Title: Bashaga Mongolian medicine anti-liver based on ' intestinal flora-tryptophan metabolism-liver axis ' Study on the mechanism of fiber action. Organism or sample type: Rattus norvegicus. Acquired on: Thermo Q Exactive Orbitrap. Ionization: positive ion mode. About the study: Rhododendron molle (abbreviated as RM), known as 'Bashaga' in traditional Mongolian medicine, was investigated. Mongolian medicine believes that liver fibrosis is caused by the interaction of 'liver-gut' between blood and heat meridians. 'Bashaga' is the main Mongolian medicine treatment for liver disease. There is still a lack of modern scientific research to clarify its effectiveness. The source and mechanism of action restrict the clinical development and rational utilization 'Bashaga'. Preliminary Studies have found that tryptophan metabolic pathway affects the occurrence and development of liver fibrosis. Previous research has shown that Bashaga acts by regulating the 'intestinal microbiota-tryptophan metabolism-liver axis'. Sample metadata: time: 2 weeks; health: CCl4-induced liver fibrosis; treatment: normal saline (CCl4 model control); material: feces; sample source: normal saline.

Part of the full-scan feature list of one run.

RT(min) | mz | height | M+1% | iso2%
7.73 | 207.1746 | 1.2e6 | - | -
7.73 | 133.1014 | 9.2e5 | - | -
7.73 | 337.2739 | 8.7e5 | - | -
7.73 | 229.1953 | 8.2e5 | - | -
7.73 | 423.3263 | 7.9e5 | 35 | -
7.73 | 237.2215 | 7.7e5 | - | -
7.73 | 255.2321 | 7.5e5 | - | -
7.73 | 259.2058 | 7.4e5 | - | -
7.73 | 159.1171 | 5.7e5 | - | -
7.73 | 327.2685 | 5.5e5 | - | -
7.73 | 112.5202 | 5.3e5 | - | -
7.73 | 405.3005 | 5.3e5 | - | -
7.73 | 217.1954 | 5.2e5 | - | -
7.73 | 173.1328 | 4.7e5 | - | -
7.73 | 145.1014 | 4.6e5 | - | -
7.73 | 225.2215 | 4.6e5 | - | -
7.73 | 177.1276 | 4.5e5 | - | -
7.73 | 411.3264 | 4.4e5 | - | -
7.73 | 121.1016 | 4.0e5 | - | -
7.73 | 253.2165 | 3.8e5 | - | -
7.73 | 473.3089 | 3.6e5 | - | -
7.73 | 219.2110 | 3.4e5 | - | -
7.73 | 397.3470 | 3.2e5 | - | -
7.73 | 235.2058 | 3.2e5 | - | -
7.73 | 191.1796 | 3.0e5 | - | -
7.73 | 217.1591 | 2.9e5 | - | -
7.73 | 804.5312 | 2.8e5 | - | -
7.73 | 273.2216 | 2.7e5 | - | -
7.73 | 195.1748 | 2.6e5 | - | -
7.73 | 107.0861 | 2.5e5 | - | -
7.73 | 105.0705 | 1.9e5 | - | -
7.73 | 407.2944 | 1.9e5 | - | -
7.73 | 243.0026 | 1.6e5 | - | -
7.73 | 681.3355 | 1.4e5 | - | -
7.77 | 544.3378 | 7.9e5 | 36 | -
7.77 | 359.2946 | 7.3e5 | - | -
7.77 | 702.4632 | 7.0e5 | 47 | -
7.77 | 415.3034 | 6.2e5 | - | -
7.77 | 258.2431 | 6.1e5 | - | -
7.77 | 204.1385 | 4.4e5 | - | -
7.77 | 407.3311 | 4.2e5 | - | -
7.77 | 135.1170 | 4.1e5 | - | -
7.77 | 231.1746 | 4.0e5 | - | -
7.77 | 119.0860 | 3.5e5 | - | -
7.77 | 265.2529 | 2.7e5 | - | -
7.77 | 515.3717 | 2.5e5 | - | -
7.77 | 221.1538 | 2.5e5 | - | -
7.77 | 189.1276 | 2.3e5 | - | -
7.77 | 205.1954 | 2.3e5 | - | -
7.77 | 326.2879 | 1.9e5 | - | -
7.81 | 716.4427 | 1.6e6 | 37 | -
7.81 | 599.3945 | 1.2e6 | 41 | -
7.81 | 482.3613 | 8.7e5 | - | -
7.81 | 621.3765 | 8.3e5 | - | -
7.81 | 320.1047 | 6.8e5 | - | -
7.81 | 480.3453 | 6.5e5 | - | -
7.81 | 429.3371 | 4.0e5 | - | -
7.81 | 347.2582 | 3.7e5 | - | -
7.81 | 389.2684 | 2.3e5 | - | -
7.81 | 283.2634 | 2.2e5 | - | -
7.81 | 447.3474 | 2.0e5 | - | -
7.81 | 237.1850 | 1.7e5 | - | -
7.81 | 465.3580 | 1.6e5 | - | -
7.81 | 125.0965 | 1.6e5 | - | -
7.84 | 337.2375 | 2.0e6 | - | -
7.84 | 407.3159 | 3.1e5 | - | -
7.84 | 305.2112 | 3.1e5 | - | -
7.84 | 294.2431 | 2.4e5 | - | -
7.84 | 373.2378 | 2.2e5 | - | -
7.84 | 395.2928 | 1.9e5 | - | -
7.84 | 487.3409 | 1.7e5 | - | -
7.84 | 721.3978 | 1.6e5 | - | -
7.84 | 517.3528 | 1.5e5 | - | -
7.84 | 193.1226 | 1.3e5 | - | -
7.88 | 608.4314 | 1.1e6 | - | -
7.88 | 440.3591 | 6.0e5 | - | -
7.88 | 484.3848 | 4.4e5 | - | -
7.88 | 265.1802 | 3.1e5 | - | -
7.88 | 312.3628 | 2.9e5 | - | -
7.88 | 403.2843 | 1.6e5 | - | -
7.92 | 396.3325 | 5.1e5 | - | -
7.92 | 674.4686 | 3.5e5 | - | -
7.92 | 437.3055 | 1.4e5 | - | -
7.95 | 441.3005 | 1.5e6 | 32 | -
7.95 | 455.3524 | 1.5e6 | 33 | -
7.95 | 359.2948 | 8.5e5 | - | -
7.95 | 312.2536 | 7.9e5 | 24 | -
7.95 | 221.1174 | 6.9e5 | - | -
7.95 | 437.3416 | 6.1e5 | 34 | -
7.95 | 377.2694 | 5.9e5 | - | -
7.95 | 630.4422 | 5.4e5 | - | -
7.95 | 309.2425 | 5.3e5 | - | -
7.95 | 399.3262 | 5.2e5 | - | -
7.95 | 335.2797 | 5.0e5 | - | -
7.95 | 203.1067 | 4.2e5 | - | -
7.95 | 455.3158 | 4.1e5 | - | -
7.95 | 786.4485 | 4.0e5 | 48 | -
7.95 | 291.2531 | 3.5e5 | - | -
7.95 | 161.0964 | 2.7e5 | - | -
7.95 | 313.2355 | 2.6e5 | - | -
